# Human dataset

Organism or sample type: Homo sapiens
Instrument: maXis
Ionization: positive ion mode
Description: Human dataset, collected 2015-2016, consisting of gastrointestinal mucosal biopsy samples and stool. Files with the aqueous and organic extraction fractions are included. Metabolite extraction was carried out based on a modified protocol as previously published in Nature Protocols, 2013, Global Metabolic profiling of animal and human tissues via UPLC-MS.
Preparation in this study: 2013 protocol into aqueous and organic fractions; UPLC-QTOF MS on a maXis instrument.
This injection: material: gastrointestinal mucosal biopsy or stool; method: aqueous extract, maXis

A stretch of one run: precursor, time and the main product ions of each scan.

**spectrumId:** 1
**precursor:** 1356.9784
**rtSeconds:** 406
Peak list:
120.085;837
129.109;999
132.111;412
136.080;852
137.086;335
167.091;292
183.155;284
185.175;333
189.132;312
200.108;342
201.133;287
203.148;287
244.106;286
284.136;611
302.222;260
381.200;268
397.231;333
631.602;339
656.380;319
656.612;300
684.902;409
913.172;257

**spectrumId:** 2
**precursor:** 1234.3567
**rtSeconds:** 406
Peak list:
110.075;538
120.085;999
129.073;280
129.108;782
132.107;274
136.082;735
143.121;278
183.156;502
219.127;262
226.128;348
231.109;229
235.115;228
284.134;579
369.222;321
649.605;310
656.618;533
656.875;293
684.652;254
684.900;390
730.921;437
767.945;257
842.498;246

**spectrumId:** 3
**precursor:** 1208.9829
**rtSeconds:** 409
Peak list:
101.066;623
110.068;378
120.077;802
129.099;999
136.072;810
173.127;296
189.119;393
200.099;343
226.109;732
226.146;294
240.090;324
266.150;568
397.203;440
631.812;307
656.324;402
656.576;404
656.837;380
684.594;406
685.089;583
912.789;305
973.831;334
974.158;297

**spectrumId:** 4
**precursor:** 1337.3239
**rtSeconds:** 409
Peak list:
103.053;344
110.068;523
120.077;759
129.099;697
130.104;330
136.073;999
143.114;540
152.052;667
185.087;323
189.119;357
191.112;453
203.095;325
226.112;438
226.145;476
229.111;375
231.095;425
284.116;790
302.202;367
649.575;476
656.563;430
684.599;423
685.100;463

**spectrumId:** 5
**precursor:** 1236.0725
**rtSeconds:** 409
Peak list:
101.067;345
110.067;480
120.077;999
129.099;888
132.101;359
136.072;804
183.142;406
185.156;349
189.117;312
195.077;336
201.116;314
211.141;492
240.087;404
247.100;365
284.118;753
454.224;310
654.823;324
684.593;314
684.827;392
685.073;318
731.127;400
875.442;388

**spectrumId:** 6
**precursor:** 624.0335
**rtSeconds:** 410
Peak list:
393.969;50
413.976;28
415.972;27
455.987;34
475.994;43
477.989;72
540.006;148
558.018;64
622.030;999
624.032;32

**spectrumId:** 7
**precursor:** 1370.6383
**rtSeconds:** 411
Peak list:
110.071;591
112.047;267
120.080;999
129.101;579
132.105;394
136.076;457
143.116;267
152.056;448
157.135;304
200.106;383
201.129;302
216.093;267
217.139;318
266.165;275
276.170;314
284.126;761
405.210;288
684.868;376
685.366;275
875.091;267
875.472;353
912.458;436

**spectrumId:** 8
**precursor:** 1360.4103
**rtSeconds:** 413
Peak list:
101.073;398
103.055;378
110.071;592
120.080;999
129.102;696
136.077;888
152.058;661
171.114;416
189.126;435
191.116;471
201.126;444
204.090;400
274.095;491
284.124;818
347.169;416
398.202;385
584.897;398
632.069;480
684.587;581
684.858;683
685.365;661
912.477;385

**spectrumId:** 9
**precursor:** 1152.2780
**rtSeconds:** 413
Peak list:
110.071;258
115.084;220
120.081;999
129.102;760
132.100;204
136.075;480
138.055;550
141.106;234
159.080;228
173.131;233
204.087;250
219.110;268
242.156;212
274.096;253
284.124;340
340.177;225
397.204;207
604.052;215
632.579;225
649.595;252
656.825;212
713.364;215

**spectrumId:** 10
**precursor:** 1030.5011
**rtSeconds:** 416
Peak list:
120.081;997
129.103;494
136.074;481
159.092;999
181.091;322
185.090;357
216.105;360
217.086;426
230.146;307
243.130;325
245.096;431
257.158;431
303.104;314
328.193;346
341.142;333
344.154;621
376.175;399
420.191;346
458.261;328
616.231;336
711.407;312
741.879;309

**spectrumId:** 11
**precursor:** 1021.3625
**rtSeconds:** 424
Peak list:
102.057;404
120.080;663
129.101;999
136.078;644
159.090;965
169.099;326
169.131;310
185.130;341
186.095;301
186.130;278
201.124;276
213.159;332
216.101;330
226.154;296
258.129;402
275.167;296
284.124;289
284.160;330
286.127;318
373.157;298
427.177;290
445.213;319

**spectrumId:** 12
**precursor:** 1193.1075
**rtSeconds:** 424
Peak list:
101.072;165
114.056;133
120.081;450
129.102;162
136.075;232
159.077;141
191.104;246
226.081;154
227.100;131
228.135;152
229.081;237
235.104;177
244.093;999
246.108;289
258.111;153
260.105;156
343.157;149
357.143;363
407.159;135
470.223;225
488.208;135
571.273;161

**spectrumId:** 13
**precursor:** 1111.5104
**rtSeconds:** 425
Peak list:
102.055;272
120.082;820
129.102;477
133.062;280
136.075;498
187.072;232
191.101;324
226.084;221
227.103;290
228.135;305
229.083;387
229.120;258
235.103;367
244.092;999
246.110;626
259.092;290
312.161;238
343.155;248
357.140;944
358.174;234
470.226;463
571.274;232

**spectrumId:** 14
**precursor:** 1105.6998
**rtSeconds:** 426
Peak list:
120.082;748
129.103;999
155.081;360
157.137;338
183.110;300
186.088;390
187.142;481
201.125;332
214.119;278
216.097;522
228.131;317
244.091;734
246.109;452
280.152;307
312.147;296
344.144;282
357.141;904
357.171;415
358.172;282
387.197;296
470.221;290
554.281;358

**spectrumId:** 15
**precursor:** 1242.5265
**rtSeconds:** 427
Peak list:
104.051;200
110.074;196
120.081;999
129.104;262
130.067;284
136.076;281
138.052;332
157.135;271
159.088;186
168.068;351
189.124;195
200.098;252
200.140;204
231.101;175
258.104;226
284.125;255
304.314;204
548.291;270
610.333;168
875.137;226
941.194;185
1214.730;188

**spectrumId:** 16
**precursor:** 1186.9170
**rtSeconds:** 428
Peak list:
120.081;956
129.102;552
133.062;368
136.077;999
138.056;409
143.120;386
185.091;388
185.124;370
199.107;397
204.080;386
227.100;475
228.102;534
244.094;867
246.108;629
263.101;388
326.138;386
343.161;452
357.139;559
470.218;634
488.235;540
581.241;359
768.582;354

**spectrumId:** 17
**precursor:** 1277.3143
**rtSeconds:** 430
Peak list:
110.073;439
120.083;999
129.101;692
138.056;407
141.109;358
159.089;466
168.838;385
204.086;326
219.112;342
226.161;323
228.130;460
229.087;393
241.088;447
251.104;409
284.131;547
357.150;544
366.144;442
410.139;339
470.208;417
488.236;442
767.392;347
1267.648;345

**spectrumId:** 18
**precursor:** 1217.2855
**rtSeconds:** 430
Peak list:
110.071;319
120.081;614
129.102;999
132.106;394
136.074;749
141.105;330
152.145;355
173.095;407
173.132;418
183.147;322
185.160;322
204.085;592
228.135;347
231.104;407
249.143;382
284.120;545
325.162;330
393.158;325
410.155;322
656.576;366
710.346;319
1200.955;333

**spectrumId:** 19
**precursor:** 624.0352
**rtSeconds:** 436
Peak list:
331.954;28
393.971;34
413.975;28
415.973;25
455.986;30
475.992;29
477.988;56
540.007;147
541.006;21
558.015;56
622.030;999
624.032;26

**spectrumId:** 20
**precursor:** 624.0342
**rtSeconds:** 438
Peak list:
331.956;28
351.959;22
393.971;47
413.977;30
415.973;28
455.988;37
475.994;50
477.990;83
540.007;156
541.010;21
558.019;61
622.030;999
624.031;43

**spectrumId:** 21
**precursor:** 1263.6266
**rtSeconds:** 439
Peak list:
120.081;330
129.102;357
136.075;350
183.149;328
204.134;649
244.092;295
314.116;585
315.127;388
326.171;999
388.253;309
428.213;294
429.182;294
454.231;542
525.264;374
631.345;379
741.324;510
794.406;710
795.404;305
907.479;684
1020.566;446
1091.610;542
1092.611;349

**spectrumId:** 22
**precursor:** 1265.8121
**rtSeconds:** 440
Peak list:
120.081;394
129.103;426
136.077;602
183.149;453
204.135;794
244.093;362
314.115;720
315.129;476
326.171;999
429.182;365
454.233;679
525.265;352
631.341;413
741.323;745
794.405;749
795.415;373
907.489;646
908.490;349
1020.572;735
1021.577;338
1091.611;480
1092.615;339

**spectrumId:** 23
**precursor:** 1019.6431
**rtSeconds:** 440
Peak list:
110.070;438
120.080;818
129.102;854
136.075;999
159.093;479
183.152;801
185.129;336
204.137;458
213.092;379
215.140;324
217.064;320
244.095;519
284.197;470
313.187;303
314.117;546
315.129;759
326.169;608
355.240;412
429.186;308
631.354;344
794.405;425
907.500;491

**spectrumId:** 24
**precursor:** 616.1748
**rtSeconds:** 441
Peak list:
116.039;29
317.176;29
359.046;39
360.932;33
364.832;39
459.484;31
463.152;35
464.277;30
483.956;41
498.153;54
499.162;31
523.275;41
536.171;33
539.689;30
540.014;29
543.155;32
555.174;74
557.161;516
558.165;207
559.163;43
614.185;94
616.175;999

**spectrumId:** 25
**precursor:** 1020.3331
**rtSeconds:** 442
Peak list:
110.071;329
120.083;999
129.103;613
136.075;952
168.062;218
183.148;361
185.130;227
204.134;357
211.144;287
233.166;237
244.093;523
284.121;240
284.196;245
315.125;349
326.170;550
398.226;280
454.233;324
485.238;220
525.267;337
794.406;464
795.409;488
907.477;438

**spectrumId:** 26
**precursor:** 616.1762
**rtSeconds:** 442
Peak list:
120.084;10
279.111;9
497.147;11
498.156;51
499.145;27
540.005;16
543.148;25
544.138;16
555.172;27
556.181;13
556.838;10
557.162;443
557.271;14
557.950;10
558.166;177
558.263;14
559.167;59
559.285;9
560.897;9
601.167;11
614.179;82
616.176;999

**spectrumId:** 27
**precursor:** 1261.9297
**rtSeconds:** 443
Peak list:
120.080;530
129.102;398
136.075;368
183.148;369
204.134;535
244.093;307
314.115;612
315.125;380
326.172;999
388.255;274
429.180;266
454.230;433
517.301;282
631.341;493
670.288;276
741.327;375
794.403;682
795.404;323
907.484;524
908.490;485
1020.568;509
1091.611;440

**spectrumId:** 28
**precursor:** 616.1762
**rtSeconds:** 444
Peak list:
498.146;45
499.152;13
543.150;16
544.152;10
555.168;37
556.167;16
557.163;449
558.163;174
559.169;47
614.180;80
616.176;999

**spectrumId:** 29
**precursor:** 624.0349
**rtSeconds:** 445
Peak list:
331.955;33
393.971;40
413.977;20
415.972;22
455.987;40
475.992;41
477.990;62
540.006;162
541.008;22
558.016;73
622.030;999
624.033;34

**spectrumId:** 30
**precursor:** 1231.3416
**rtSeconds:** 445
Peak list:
91.056;128
120.082;164
129.102;110
136.075;247
185.094;107
189.126;150
204.087;96
219.113;108
258.115;94
473.981;95
498.145;99
563.276;98
571.180;168
572.174;97
581.300;96
609.346;104
613.165;143
615.168;999
616.171;680
617.179;273
685.357;94
1134.643;95

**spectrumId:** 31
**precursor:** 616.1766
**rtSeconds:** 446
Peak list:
498.147;42
499.152;13
543.146;11
555.166;33
556.168;16
557.163;473
558.165;157
559.168;47
614.180;86
616.176;999

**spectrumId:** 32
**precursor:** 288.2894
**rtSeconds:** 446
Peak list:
106.090;109
109.034;58
135.079;52
136.997;62
141.078;54
143.082;59
145.099;51
157.058;49
158.997;61
173.060;54
190.091;52
194.873;63
201.053;132
202.058;55
211.930;52
220.868;58
234.882;53
243.074;60
270.282;92
271.275;53
280.159;63
288.288;999

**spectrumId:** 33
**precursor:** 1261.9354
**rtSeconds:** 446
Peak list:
120.080;390
129.104;426
136.077;493
183.151;368
204.134;600
211.145;421
244.094;487
314.118;552
315.130;710
326.171;969
388.248;351
427.206;350
454.230;387
616.171;566
631.344;599
741.324;585
794.402;999
907.487;646
908.496;411
1020.571;459
1091.603;560
1092.605;430

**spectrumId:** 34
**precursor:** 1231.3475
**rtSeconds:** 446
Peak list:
120.081;276
129.102;98
136.078;88
138.054;128
159.095;98
168.067;92
191.117;85
204.082;105
258.145;87
284.120;106
571.174;317
572.183;99
573.181;82
597.152;80
613.169;128
615.166;999
616.172;775
617.171;171
721.359;79
730.634;75
1229.363;82
1231.341;469

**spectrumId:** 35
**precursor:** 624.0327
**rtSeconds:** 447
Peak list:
331.953;24
393.969;51
413.977;21
415.973;25
455.986;27
475.994;34
477.989;66
540.006;150
541.006;23
558.018;48
622.029;999
624.032;33

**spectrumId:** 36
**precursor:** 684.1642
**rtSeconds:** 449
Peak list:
102.977;135
110.075;198
129.104;346
152.057;191
169.135;138
227.106;191
257.188;135
352.170;145
372.170;160
504.687;141
521.136;769
522.147;225
550.191;196
594.167;614
595.177;317
596.171;145
612.228;147
622.028;177
638.163;186
639.154;261
656.167;999
657.175;491

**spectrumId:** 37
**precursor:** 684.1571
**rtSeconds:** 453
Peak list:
120.083;372
129.102;434
136.073;344
159.089;277
168.065;208
173.131;266
186.089;239
213.090;279
231.126;223
240.138;210
498.146;297
521.136;997
522.140;247
579.150;253
594.167;838
595.174;359
622.025;327
638.148;271
654.169;288
656.165;999
657.171;241
658.166;245

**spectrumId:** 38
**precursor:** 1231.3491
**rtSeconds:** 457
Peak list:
120.081;226
129.064;115
129.100;275
130.064;107
136.075;254
138.051;126
141.105;116
144.064;103
157.097;116
167.079;123
201.129;136
315.166;143
366.135;140
571.170;350
613.162;164
615.171;999
615.320;110
616.174;463
617.176;212
684.599;131
841.757;116
1231.343;240

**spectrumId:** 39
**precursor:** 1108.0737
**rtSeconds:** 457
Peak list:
110.066;256
120.078;704
121.084;250
126.051;285
129.102;999
136.074;556
157.063;258
159.092;453
186.100;253
198.128;322
199.106;377
201.118;261
204.083;393
231.102;266
258.108;374
392.176;258
520.273;314
616.176;506
625.382;306
656.364;253
771.357;258
917.462;285

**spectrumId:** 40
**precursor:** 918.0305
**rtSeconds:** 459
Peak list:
120.080;678
129.102;999
136.076;514
159.089;249
183.151;306
185.131;293
187.144;262
211.145;271
221.128;255
231.129;217
244.093;400
284.194;396
285.190;227
286.126;248
315.129;410
326.171;476
407.153;352
428.218;223
674.399;215
794.397;352
795.402;260
907.473;246

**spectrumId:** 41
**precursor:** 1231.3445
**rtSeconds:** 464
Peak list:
120.082;525
129.099;605
136.078;296
138.054;417
152.057;250
168.064;260
187.146;252
339.166;237
366.144;327
382.180;281
423.212;322
470.763;245
498.272;263
521.217;237
567.292;245
597.160;237
615.163;999
616.177;719
617.178;317
836.443;304
1090.469;276
1231.363;368

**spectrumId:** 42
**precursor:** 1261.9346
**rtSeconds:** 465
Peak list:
120.082;999
129.101;770
136.074;420
183.151;426
204.087;487
204.136;512
211.147;367
212.156;300
221.127;340
242.145;705
244.090;432
249.122;378
314.116;432
326.171;823
426.273;397
429.184;611
454.228;493
631.345;539
794.398;413
907.478;315
1020.556;376
1021.567;317

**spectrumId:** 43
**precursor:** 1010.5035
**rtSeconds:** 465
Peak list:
120.082;706
129.102;801
136.076;999
155.088;203
183.149;314
185.127;207
204.133;275
211.145;279
242.152;322
244.094;520
261.164;217
262.114;237
284.199;261
313.197;275
314.120;223
315.132;332
318.182;228
326.167;455
638.332;252
639.325;221
794.388;412
907.482;273

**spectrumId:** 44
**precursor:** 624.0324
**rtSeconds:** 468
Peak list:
289.945;23
331.954;26
351.961;23
393.970;35
413.973;31
415.971;34
455.988;34
475.995;49
477.990;72
540.006;155
558.015;62
622.029;999
624.035;41

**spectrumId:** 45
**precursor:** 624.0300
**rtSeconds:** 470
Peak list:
331.953;23
393.969;46
413.975;27
415.971;38
455.987;38
475.994;45
477.988;73
540.005;167
541.006;23
558.016;68
622.030;999

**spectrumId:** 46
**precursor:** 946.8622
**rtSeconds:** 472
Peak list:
110.072;351
120.081;999
129.101;527
136.072;387
138.054;242
155.114;222
159.093;555
170.058;225
172.115;297
197.130;300
204.089;404
213.093;220
215.089;225
217.085;290
217.134;250
235.108;289
243.135;276
247.149;320
274.096;275
302.151;276
329.177;234
344.132;282

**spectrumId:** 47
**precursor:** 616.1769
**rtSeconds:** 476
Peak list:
254.172;11
321.100;11
339.211;11
413.968;12
497.149;11
498.143;30
499.146;17
536.194;11
543.155;19
544.159;15
554.960;11
555.167;33
557.161;370
557.712;15
558.165;176
558.291;13
559.167;46
573.929;12
599.180;12
601.140;12
614.177;64
616.177;999

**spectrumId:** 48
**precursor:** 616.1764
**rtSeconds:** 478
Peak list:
123.997;13
203.153;13
329.198;12
338.367;12
397.489;14
476.022;15
498.154;89
499.161;28
513.603;13
539.149;26
543.144;21
544.151;19
555.167;56
556.172;32
557.160;531
557.265;36
558.166;222
559.168;40
589.361;13
598.175;13
614.184;86
616.177;999

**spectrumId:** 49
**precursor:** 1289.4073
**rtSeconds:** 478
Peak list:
120.082;346
129.101;165
215.141;181
243.136;302
255.098;983
256.105;162
273.108;999
274.108;162
302.140;174
344.179;174
358.192;242
372.179;161
386.193;737
387.191;177
388.248;220
515.240;399
598.269;333
669.304;461
670.308;181
687.322;300
919.484;173
1092.076;173

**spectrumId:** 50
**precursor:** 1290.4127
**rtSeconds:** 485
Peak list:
120.079;324
126.052;295
129.100;361
144.063;218
215.135;315
243.142;276
255.097;999
273.110;785
274.110;246
358.196;540
386.191;969
415.234;223
511.214;196
515.230;579
598.267;365
616.291;398
669.307;680
670.302;220
969.534;211
1043.063;310
1092.104;220
1093.063;233

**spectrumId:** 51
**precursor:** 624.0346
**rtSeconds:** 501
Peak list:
289.943;21
331.954;25
393.973;34
413.975;35
415.974;33
455.985;36
475.993;37
477.989;68
540.005;160
541.006;20
558.014;68
622.029;999
624.029;39

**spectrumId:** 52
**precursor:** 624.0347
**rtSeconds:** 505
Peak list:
331.957;25
393.971;40
415.970;27
455.985;36
475.993;37
477.990;54
540.004;128
558.014;46
622.030;999
624.031;20

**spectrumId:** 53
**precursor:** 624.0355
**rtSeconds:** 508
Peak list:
351.960;23
393.971;33
413.978;27
415.972;23
455.986;47
475.993;44
477.988;74
540.005;136
558.015;54
622.029;999
624.033;35

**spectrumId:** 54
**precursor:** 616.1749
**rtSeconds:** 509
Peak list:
120.963;56
226.095;61
241.098;55
268.997;60
272.940;54
299.008;61
314.275;77
319.132;92
321.225;54
334.178;56
498.154;59
523.048;66
540.011;82
541.825;56
543.255;58
557.162;481
558.167;132
559.176;65
563.732;56
602.750;65
614.180;110
616.175;999

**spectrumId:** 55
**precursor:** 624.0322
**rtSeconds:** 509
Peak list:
331.953;26
393.969;42
413.978;37
415.973;22
455.986;32
475.993;45
477.989;68
540.005;169
541.007;22
558.017;50
622.029;999
624.034;33

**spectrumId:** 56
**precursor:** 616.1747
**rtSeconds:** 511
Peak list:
136.063;50
169.976;49
179.045;50
244.906;55
260.915;48
262.942;54
317.131;50
335.147;53
340.117;47
345.187;47
378.060;64
405.386;50
452.997;53
481.039;56
498.139;56
515.862;51
555.166;87
557.163;344
558.166;185
582.749;59
614.178;153
616.176;999

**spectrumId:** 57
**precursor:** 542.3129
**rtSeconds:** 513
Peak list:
104.105;343
105.109;44
124.996;48
137.128;29
146.980;274
184.070;500
185.075;30
240.094;37
337.201;26
337.266;130
338.200;24
338.271;56
359.250;21
439.212;60
473.188;34
483.240;999
484.245;256
485.251;38
502.321;42
503.326;32
520.337;22
542.312;125

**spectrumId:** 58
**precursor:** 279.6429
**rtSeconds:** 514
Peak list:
104.107;395
112.989;534
118.919;147
124.999;326
131.000;89
135.921;107
136.930;468
154.941;301
162.944;523
163.012;112
167.059;92
170.916;84
172.946;119
180.955;248
184.072;999
185.071;181
192.958;182
198.965;98
208.002;82
210.965;160
228.975;83
241.094;101

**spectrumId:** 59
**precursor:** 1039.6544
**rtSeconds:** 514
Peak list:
104.106;191
184.071;341
502.325;61
503.324;25
520.331;999
521.336;332
522.341;64
623.432;25
1039.658;148

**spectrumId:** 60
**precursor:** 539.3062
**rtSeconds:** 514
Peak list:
104.106;519
105.110;51
124.997;43
146.980;295
162.943;33
176.992;49
180.954;33
181.027;42
184.071;196
240.098;40
337.202;69
337.267;132
338.269;43
439.216;58
473.191;80
474.194;37
483.241;999
484.243;148
502.323;114
509.764;42
520.332;42
539.302;46

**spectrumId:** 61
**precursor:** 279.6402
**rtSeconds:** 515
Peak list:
104.106;346
112.988;289
113.995;138
118.920;240
124.997;339
131.002;151
135.917;154
136.926;394
139.024;163
154.937;167
162.944;660
163.012;237
172.946;152
180.952;285
184.068;999
192.954;200
198.961;175
210.961;318
216.974;134
224.122;210
233.080;148
240.091;183

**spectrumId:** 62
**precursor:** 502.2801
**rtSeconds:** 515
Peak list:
107.083;237
117.068;177
119.082;349
129.051;142
131.082;200
135.077;252
135.114;150
143.080;217
145.099;147
147.113;162
157.093;175
173.015;197
175.144;207
184.071;250
198.043;180
203.174;449
216.061;234
269.214;140
308.094;135
330.268;320
361.265;999
362.267;415

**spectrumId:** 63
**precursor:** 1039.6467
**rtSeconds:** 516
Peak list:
104.105;335
120.078;51
129.097;35
184.069;411
185.074;35
204.084;28
258.108;29
483.235;53
496.323;47
502.320;82
503.328;43
518.313;59
519.309;31
520.327;999
521.329;335
522.331;58
534.339;25
542.309;91
544.320;71
545.322;43
623.416;37
1039.648;164
